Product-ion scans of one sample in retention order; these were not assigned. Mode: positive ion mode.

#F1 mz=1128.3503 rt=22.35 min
```
• [481.221,999]
• [505.328,800]
• [833.173,648]
• [846.812,685]
• [862.985,482]
• [895.220,545]
• [968.257,498]
• [1010.647,850]
• [1045.255,526]
• [1070.796,523]
• [1072.091,678]
• [1086.885,557]
• [1092.504,703]
• [1112.851,515]
```

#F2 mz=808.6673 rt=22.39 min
```
• [127.843,62]
• [146.982,144]
• [184.074,983]
• [185.078,110]
• [213.160,58]
• [262.253,313]
• [264.269,81]
• [446.327,66]
• [591.342,67]
• [624.584,103]
• [625.574,999]
• [699.000,62]
• [749.572,269]
• [790.468,80]
```

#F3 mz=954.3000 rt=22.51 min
```
• [163.061,42]
• [223.064,48]
• [237.080,999]
• [238.081,224]
• [239.076,182]
• [311.098,48]
```

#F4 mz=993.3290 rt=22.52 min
```
• [771.247,49]
• [817.042,89]
• [823.547,43]
• [831.145,192]
• [905.115,999]
• [908.815,65]
• [930.536,46]
• [932.668,54]
• [934.455,44]
• [935.273,60]
• [957.745,47]
• [975.049,49]
• [975.907,212]
• [976.912,53]
```

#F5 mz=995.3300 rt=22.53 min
```
• [374.290,53]
• [548.191,53]
• [727.638,44]
• [741.481,284]
• [833.040,161]
• [836.299,48]
• [891.397,58]
• [906.975,999]
• [912.702,43]
• [935.873,110]
• [936.773,136]
• [937.617,66]
• [976.628,46]
• [977.736,117]
```

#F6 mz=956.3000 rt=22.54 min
```
• [163.061,48]
• [223.064,47]
• [237.080,999]
• [238.081,402]
• [239.076,470]
• [240.078,79]
• [311.099,43]
```

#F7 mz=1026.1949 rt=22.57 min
```
• [147.066,259]
• [149.045,912]
• [221.085,540]
• [225.043,232]
• [400.986,247]
• [460.952,250]
• [534.971,279]
• [535.972,279]
• [594.939,348]
• [595.938,486]
• [655.906,339]
• [675.527,246]
• [728.924,503]
• [729.924,999]
```

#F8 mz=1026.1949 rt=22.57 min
```
• [772.583,41]
• [773.593,62]
• [906.134,155]
• [993.336,148]
• [994.181,999]
• [1009.529,81]
• [1010.243,239]
```

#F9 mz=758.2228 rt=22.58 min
```
• [147.066,181]
• [149.045,533]
• [221.085,479]
• [225.044,249]
• [239.096,117]
• [281.052,999]
• [299.063,605]
• [326.967,114]
• [341.019,702]
• [344.977,149]
• [355.071,446]
• [359.030,449]
• [415.038,526]
• [429.090,166]
```

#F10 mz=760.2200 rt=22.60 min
```
• [149.045,813]
• [221.085,571]
• [225.044,317]
• [281.052,999]
• [282.053,451]
• [283.049,366]
• [299.063,616]
• [341.019,605]
• [342.019,379]
• [343.017,352]
• [355.071,361]
• [359.030,388]
• [415.038,341]
• [417.036,367]
```

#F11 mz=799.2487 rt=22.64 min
```
• [184.051,999]
• [738.724,46]
• [739.627,158]
• [740.680,72]
• [781.705,208]
```

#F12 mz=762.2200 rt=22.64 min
```
• [281.053,699]
• [282.064,587]
• [283.053,893]
• [284.044,270]
• [357.053,150]
• [430.152,245]
• [431.104,559]
• [432.087,379]
• [433.078,318]
• [503.069,156]
• [504.186,399]
• [505.135,999]
• [506.112,843]
• [507.073,817]
```

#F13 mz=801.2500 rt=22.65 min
```
• [184.062,999]
• [185.136,221]
• [782.879,146]
• [783.783,82]
```

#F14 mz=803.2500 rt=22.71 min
```
• [184.077,999]
• [185.034,134]
• [186.109,97]
• [414.301,139]
• [509.282,100]
• [661.655,97]
• [662.686,48]
• [679.530,107]
• [743.366,78]
• [745.413,66]
• [759.580,927]
• [760.546,791]
• [784.782,113]
• [785.757,192]
```

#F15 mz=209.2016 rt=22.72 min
```
• [100.140,135]
• [113.100,22]
• [124.113,132]
• [139.104,252]
• [149.001,381]
• [151.141,36]
• [152.194,224]
• [163.131,35]
• [166.205,46]
• [167.047,252]
• [181.198,25]
• [182.219,494]
• [191.107,531]
• [209.199,999]
```

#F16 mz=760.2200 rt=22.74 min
```
• [149.045,731]
• [184.073,327]
• [221.085,567]
• [225.043,336]
• [281.052,999]
• [282.052,348]
• [283.049,387]
• [299.062,644]
• [341.019,517]
• [343.016,322]
• [355.070,341]
• [359.029,296]
• [415.038,290]
• [417.036,387]
```

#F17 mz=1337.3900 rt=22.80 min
```
• [654.549,251]
• [716.525,322]
• [1054.614,296]
• [1060.927,318]
• [1129.929,305]
• [1171.720,287]
• [1175.074,652]
• [1185.139,514]
• [1197.988,379]
• [1232.988,250]
• [1234.828,391]
• [1249.034,312]
• [1252.897,999]
• [1276.931,355]
```

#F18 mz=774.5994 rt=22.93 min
```
• [184.039,74]
• [198.028,999]
```

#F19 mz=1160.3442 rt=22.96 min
```
• [355.240,381]
• [356.228,173]
• [429.090,139]
• [430.026,222]
• [753.510,104]
• [774.651,123]
• [812.676,99]
• [997.872,122]
• [1076.924,172]
• [1111.448,402]
• [1112.379,999]
• [1125.220,169]
• [1126.321,646]
• [1142.773,129]
```

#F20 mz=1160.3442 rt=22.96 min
```
• [355.149,375]
• [429.219,408]
• [776.874,276]
• [794.803,186]
• [824.765,217]
• [839.705,249]
• [875.805,194]
• [1071.925,176]
• [1075.903,279]
• [1102.036,257]
• [1103.071,181]
• [1110.467,261]
• [1111.380,999]
• [1125.424,247]
```

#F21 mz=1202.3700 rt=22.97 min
```
• [557.235,634]
• [589.356,420]
• [821.637,431]
• [835.640,768]
• [836.917,797]
• [837.576,467]
• [840.634,385]
• [853.673,798]
• [1117.712,933]
• [1141.746,773]
• [1143.175,647]
• [1149.920,587]
• [1150.709,383]
• [1184.770,999]
```

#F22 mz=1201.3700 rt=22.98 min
```
• [835.760,873]
• [836.795,547]
• [837.863,544]
• [1051.881,297]
• [1097.133,165]
• [1113.212,223]
• [1117.007,185]
• [1140.219,186]
• [1141.782,551]
• [1142.907,224]
• [1143.865,255]
• [1170.725,173]
• [1183.062,400]
• [1183.865,999]
```

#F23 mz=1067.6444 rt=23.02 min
```
• [787.333,134]
• [843.395,786]
• [899.458,965]
• [955.519,999]
• [1011.584,197]
```

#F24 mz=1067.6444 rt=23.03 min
```
• [955.633,170]
• [956.591,55]
• [1011.745,999]
• [1012.533,326]
```

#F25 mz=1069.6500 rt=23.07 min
```
• [788.335,85]
• [789.339,131]
• [843.392,63]
• [844.400,383]
• [845.403,683]
• [900.462,411]
• [901.465,923]
• [956.526,266]
• [957.527,999]
• [1013.591,220]
```

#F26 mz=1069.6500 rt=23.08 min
```
• [957.549,133]
• [1012.977,254]
• [1013.619,999]
```

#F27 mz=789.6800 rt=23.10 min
```
• [184.073,999]
• [185.039,257]
• [186.042,81]
• [733.316,73]
• [771.695,231]
```

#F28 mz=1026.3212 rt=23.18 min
```
• [237.085,100]
• [755.267,49]
• [976.411,139]
• [977.331,999]
```

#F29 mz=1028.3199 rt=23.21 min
```
• [163.061,41]
• [207.069,50]
• [223.064,73]
• [237.080,999]
• [238.081,225]
• [239.076,153]
• [311.099,56]
```

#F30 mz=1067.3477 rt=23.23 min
```
• [759.459,44]
• [784.547,181]
• [787.594,360]
• [956.676,125]
• [1011.601,154]
• [1012.689,999]
```

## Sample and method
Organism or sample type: Homo sapiens
Instrument: LTQ Velos ETD
Clinical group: reference population (no known metabolic disease)
Material: cerebrospinal fluid
Method: lipidomics LC-MS/MS positive mode
Project: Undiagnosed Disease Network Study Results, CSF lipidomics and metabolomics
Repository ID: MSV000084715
